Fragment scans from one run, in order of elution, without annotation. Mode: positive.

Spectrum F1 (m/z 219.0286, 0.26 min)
(219.026, 100); (104.108, 66); (149.994, 27); (160.029, 10); (177.065, 9); (130.108, 8); (201.123, 6); (146.019, 5); (192.023, 5); (203.057, 5); (172.021, 4); (172.055, 4); (186.113, 4); (203.038, 4); (82.939, 4); (126.054, 4); (150.016, 4)

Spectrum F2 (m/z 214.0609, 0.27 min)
(214.062, 100); (113.022, 7); (173.036, 6); (171.057, 5); (106.949, 5); (147.020, 4); (195.009, 4); (195.088, 4)

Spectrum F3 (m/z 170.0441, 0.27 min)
(152.031, 100); (153.035, 12); (133.078, 8); (83.010, 8); (112.885, 7); (119.012, 7); (152.070, 6); (126.102, 5)

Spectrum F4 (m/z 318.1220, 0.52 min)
(137.047, 100); (182.084, 62); (316.136, 51); (138.049, 28); (189.125, 20); (84.079, 16); (132.105, 14); (165.055, 14); (154.086, 13); (173.096, 12); (196.096, 10); (183.090, 10); (192.990, 10); (147.077, 9); (298.134, 9); (147.115, 9); (156.087, 9); (154.051, 8); (316.197, 8); (158.076, 8); (299.135, 8); (117.054, 8)

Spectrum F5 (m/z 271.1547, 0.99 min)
(137.045, 100); (196.076, 46); (271.157, 38); (124.120, 36); (225.175, 33); (221.043, 30); (228.158, 30); (116.073, 29); (138.049, 29); (171.026, 29); (110.074, 28); (140.069, 27); (233.129, 27); (157.133, 26); (209.091, 26); (157.097, 24); (229.739, 24); (262.148, 24); (166.089, 23); (155.083, 22); (166.019, 22); (200.105, 22)

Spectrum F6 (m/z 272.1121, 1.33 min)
(228.956, 100); (84.081, 87); (159.037, 73); (246.112, 71); (270.135, 71); (175.970, 69); (186.071, 65); (171.113, 63); (140.034, 56); (138.059, 54); (93.072, 52); (213.167, 52); (135.085, 50); (230.052, 48); (238.121, 48); (176.114, 46); (185.123, 46); (227.108, 46); (86.091, 44); (116.069, 44); (116.987, 40); (200.021, 40)

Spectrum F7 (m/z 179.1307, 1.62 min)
(179.129, 100); (86.095, 72); (147.115, 38); (129.104, 18); (156.129, 16); (84.079, 12); (165.142, 12); (162.075, 10); (132.962, 9); (120.082, 9); (85.966, 8); (119.046, 8); (144.089, 7); (159.094, 7); (101.105, 7); (97.029, 6); (116.960, 6); (130.081, 6); (133.106, 6); (170.116, 6); (141.104, 6); (172.125, 5)

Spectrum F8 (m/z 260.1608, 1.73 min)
(86.096, 100); (129.103, 81); (132.102, 75); (143.119, 70); (84.081, 68); (147.113, 64); (244.169, 54); (214.144, 48); (175.119, 45); (129.068, 41); (171.112, 36); (106.067, 34); (120.083, 34); (242.150, 33); (249.127, 32); (243.134, 31); (102.054, 28); (141.109, 25); (251.153, 25); (101.072, 21); (142.087, 21); (189.127, 20)

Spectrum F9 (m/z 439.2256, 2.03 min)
(354.174, 100); (439.224, 36); (171.114, 31); (354.676, 31); (143.120, 23); (227.104, 14); (437.250, 10); (215.140, 10); (436.746, 10); (110.071, 10); (437.213, 8); (231.101, 7); (213.128, 7); (147.115, 7); (183.152, 7); (356.144, 6); (355.170, 6); (390.196, 6); (421.204, 6); (389.698, 5); (120.082, 5); (334.191, 5)

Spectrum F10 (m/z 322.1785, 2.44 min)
(322.183, 100); (86.096, 88); (120.082, 40); (116.069, 24); (129.104, 22); (211.145, 20); (294.178, 17); (130.069, 17); (205.098, 16); (201.125, 16); (166.085, 15); (130.087, 15); (111.078, 14); (175.120, 14); (315.185, 13); (117.076, 13); (177.105, 13); (226.123, 13); (288.819, 12); (223.110, 12); (303.160, 12); (313.117, 12)

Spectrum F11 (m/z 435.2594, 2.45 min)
(329.185, 100); (185.168, 64); (213.162, 44); (86.096, 40); (227.107, 32); (318.177, 30); (129.103, 30); (120.081, 28); (329.688, 27); (136.076, 23); (215.141, 19); (301.157, 19); (201.127, 18); (173.130, 18); (330.187, 17); (130.052, 15); (204.133, 14); (433.255, 14); (433.751, 14); (147.117, 14); (199.185, 14); (426.200, 13)

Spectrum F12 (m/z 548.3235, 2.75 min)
(548.326, 100); (227.176, 52); (199.184, 51); (86.095, 39); (231.101, 32); (244.169, 31); (539.320, 26); (546.307, 25); (435.243, 25); (129.105, 23); (545.280, 21); (215.140, 17); (136.079, 15); (203.100, 15); (213.123, 15); (545.329, 14); (546.790, 13); (185.098, 13); (187.140, 13); (116.069, 11); (358.204, 11); (229.155, 11)

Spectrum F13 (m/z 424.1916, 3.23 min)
(180.104, 100); (303.172, 91); (304.168, 13); (181.108, 12); (86.096, 11); (120.080, 9); (422.259, 9); (424.190, 8); (196.139, 8); (110.071, 7); (381.234, 7); (129.104, 7); (422.166, 6); (124.077, 6); (301.159, 6); (408.226, 5); (213.092, 5); (405.226, 4); (123.044, 4); (387.252, 4); (121.066, 4); (421.735, 4)

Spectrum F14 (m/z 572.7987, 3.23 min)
(572.801, 100); (358.203, 90); (86.099, 84); (570.348, 62); (243.137, 61); (120.081, 38); (227.106, 38); (229.154, 37); (189.125, 34); (102.054, 33); (535.271, 31); (569.304, 31); (570.289, 29); (226.123, 29); (292.129, 29); (136.076, 27); (425.223, 27); (211.152, 26); (104.054, 26); (303.177, 26); (284.196, 25); (340.191, 24)

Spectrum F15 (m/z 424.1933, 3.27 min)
(303.174, 100); (180.104, 73); (86.096, 14); (181.110, 13); (422.177, 13); (310.177, 12); (422.231, 11); (422.274, 9); (304.171, 8); (307.194, 8); (168.141, 7); (272.178, 7); (196.142, 6); (421.743, 6); (299.108, 6); (387.260, 6); (389.168, 5); (283.131, 5); (233.161, 5); (406.215, 5); (171.116, 5); (138.091, 5)

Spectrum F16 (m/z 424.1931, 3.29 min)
(180.104, 100); (303.172, 77); (181.108, 10); (86.095, 9); (424.191, 8); (304.179, 8); (124.075, 8); (422.288, 5); (120.083, 4); (173.098, 4); (84.046, 4); (159.092, 3); (411.251, 3); (197.133, 3); (262.121, 3); (226.159, 3); (121.083, 3); (138.092, 3); (327.133, 3); (379.155, 3); (117.072, 3); (145.103, 3)

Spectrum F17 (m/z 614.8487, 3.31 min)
(614.853, 100); (201.125, 59); (86.096, 54); (611.273, 45); (229.158, 43); (215.142, 37); (612.375, 37); (155.081, 33); (502.277, 32); (129.104, 30); (613.277, 29); (611.817, 26); (173.132, 26); (330.169, 25); (132.083, 24); (229.120, 24); (497.221, 23); (167.092, 22); (556.821, 21); (84.080, 21); (595.279, 21); (166.064, 20)

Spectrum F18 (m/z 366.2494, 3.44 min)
(336.196, 100); (364.195, 65); (364.256, 58); (364.216, 57); (139.077, 52); (103.044, 40); (86.097, 38); (239.175, 36); (157.085, 34); (221.161, 33); (350.201, 33); (351.225, 30); (120.081, 29); (166.078, 28); (107.086, 27); (247.114, 27); (121.067, 27); (137.095, 27); (221.132, 26); (232.141, 25); (175.123, 24); (293.211, 24)

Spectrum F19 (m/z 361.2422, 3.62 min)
(361.243, 100); (133.104, 49); (307.192, 45); (309.209, 43); (359.148, 34); (291.194, 30); (278.214, 29); (279.172, 26); (93.072, 25); (123.078, 25); (184.120, 25); (211.144, 25); (325.209, 24); (120.069, 23); (296.220, 22); (359.706, 22); (107.086, 21); (265.191, 21); (292.203, 20); (327.218, 20); (110.064, 19); (237.144, 19)

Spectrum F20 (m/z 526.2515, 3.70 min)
(150.060, 100); (133.033, 13); (279.233, 12); (104.053, 8); (523.375, 6); (86.096, 5); (213.129, 5); (524.303, 4); (217.132, 4); (151.061, 4); (215.145, 4); (523.291, 4); (120.080, 3); (129.105, 3); (169.135, 3); (523.244, 3); (411.194, 3); (524.243, 3); (280.235, 3); (428.280, 2); (149.094, 2); (166.079, 2)

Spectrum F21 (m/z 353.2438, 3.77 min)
(353.244, 100); (182.085, 37); (351.231, 32); (351.172, 30); (171.120, 27); (123.116, 26); (336.213, 26); (119.089, 26); (136.074, 26); (338.177, 23); (177.104, 22); (133.104, 21); (83.047, 21); (159.119, 21); (307.115, 21); (97.102, 20); (99.080, 20); (209.133, 20); (84.081, 19); (121.106, 19); (167.088, 19); (203.173, 17)

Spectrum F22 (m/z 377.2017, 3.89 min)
(277.217, 100); (277.132, 52); (295.227, 40); (173.083, 31); (363.163, 29); (155.070, 27); (259.121, 26); (151.113, 21); (161.134, 21); (189.115, 18); (345.153, 17); (87.044, 16); (191.109, 15); (121.100, 12); (99.080, 12); (179.144, 11); (278.225, 11); (227.131, 10); (95.048, 10); (135.117, 10); (119.089, 10); (283.173, 9)

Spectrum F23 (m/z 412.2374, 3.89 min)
(295.229, 100); (279.233, 98); (277.219, 80); (189.114, 28); (278.219, 27); (412.235, 27); (171.105, 26); (99.081, 21); (137.131, 21); (179.149, 20); (377.194, 18); (241.202, 17); (163.114, 15); (410.263, 15); (151.110, 15); (398.017, 13); (284.119, 12); (191.103, 12); (211.107, 12); (293.144, 12); (410.241, 12); (115.036, 11)

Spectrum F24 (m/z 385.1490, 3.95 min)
(385.151, 100); (369.237, 35); (159.115, 25); (301.154, 23); (351.211, 22); (171.112, 22); (329.253, 21); (366.182, 20); (225.164, 20); (351.242, 20); (299.115, 17); (86.097, 17); (169.102, 17); (299.199, 16); (244.171, 15); (229.159, 15); (302.163, 15); (348.136, 15); (285.188, 14); (365.206, 14); (167.112, 14); (109.102, 13)

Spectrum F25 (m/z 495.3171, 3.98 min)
(213.126, 100); (184.074, 19); (312.194, 12); (184.137, 11); (86.096, 11); (214.132, 6); (493.286, 5); (156.141, 5); (185.077, 5); (183.120, 4); (475.221, 4); (492.287, 4); (157.103, 4); (216.109, 4); (478.294, 4); (120.082, 4); (239.166, 4); (214.108, 4); (493.240, 4); (136.078, 3); (255.177, 3); (118.090, 3)

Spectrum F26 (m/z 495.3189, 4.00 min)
(213.125, 100); (184.075, 32); (214.127, 12); (86.096, 8); (312.200, 7); (495.314, 4); (120.081, 4); (184.135, 4); (493.267, 4); (492.297, 3); (116.069, 3); (480.292, 3); (492.228, 3); (283.195, 3); (476.745, 2); (197.130, 2); (313.197, 2); (493.604, 2); (263.125, 2); (88.038, 2); (333.152, 2); (451.177, 2)

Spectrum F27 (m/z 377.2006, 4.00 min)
(245.139, 100); (277.217, 62); (339.237, 33); (121.103, 31); (189.108, 30); (375.248, 29); (95.085, 25); (321.223, 25); (357.236, 24); (159.110, 23); (243.131, 23); (171.094, 22); (179.102, 22); (227.135, 21); (295.223, 21); (375.195, 21); (107.089, 19); (121.072, 18); (375.285, 17); (377.205, 17); (245.091, 17); (191.113, 16)

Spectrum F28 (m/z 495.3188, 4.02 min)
(213.125, 100); (184.075, 31); (312.193, 11); (214.130, 9); (116.071, 8); (184.135, 7); (493.280, 6); (86.096, 5); (478.286, 4); (492.319, 4); (120.080, 4); (283.194, 3); (101.059, 3); (178.057, 3); (197.127, 3); (104.108, 3); (213.093, 2); (313.190, 2); (477.304, 2); (493.176, 2); (417.221, 2); (126.023, 2)

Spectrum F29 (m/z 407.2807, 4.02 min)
(371.260, 100); (389.271, 95); (369.245, 90); (353.245, 61); (405.264, 60); (407.276, 57); (387.257, 57); (355.268, 44); (341.253, 38); (351.238, 38); (201.127, 37); (405.227, 35); (147.118, 35); (135.118, 32); (390.276, 31); (157.102, 29); (391.170, 28); (105.070, 27); (276.193, 27); (391.231, 26); (223.148, 25); (388.288, 25)

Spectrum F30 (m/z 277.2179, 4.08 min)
(277.216, 100); (149.132, 22); (159.120, 20); (133.102, 18); (235.172, 16); (147.081, 16); (268.863, 13); (223.150, 12); (204.113, 12); (259.194, 12); (113.968, 11); (195.083, 11); (121.101, 10); (195.144, 10); (217.134, 10); (86.098, 10); (246.134, 10); (124.036, 10); (131.083, 10); (163.146, 10); (166.063, 10); (209.148, 10)

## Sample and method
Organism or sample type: Mus musculus
MS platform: maXis
Study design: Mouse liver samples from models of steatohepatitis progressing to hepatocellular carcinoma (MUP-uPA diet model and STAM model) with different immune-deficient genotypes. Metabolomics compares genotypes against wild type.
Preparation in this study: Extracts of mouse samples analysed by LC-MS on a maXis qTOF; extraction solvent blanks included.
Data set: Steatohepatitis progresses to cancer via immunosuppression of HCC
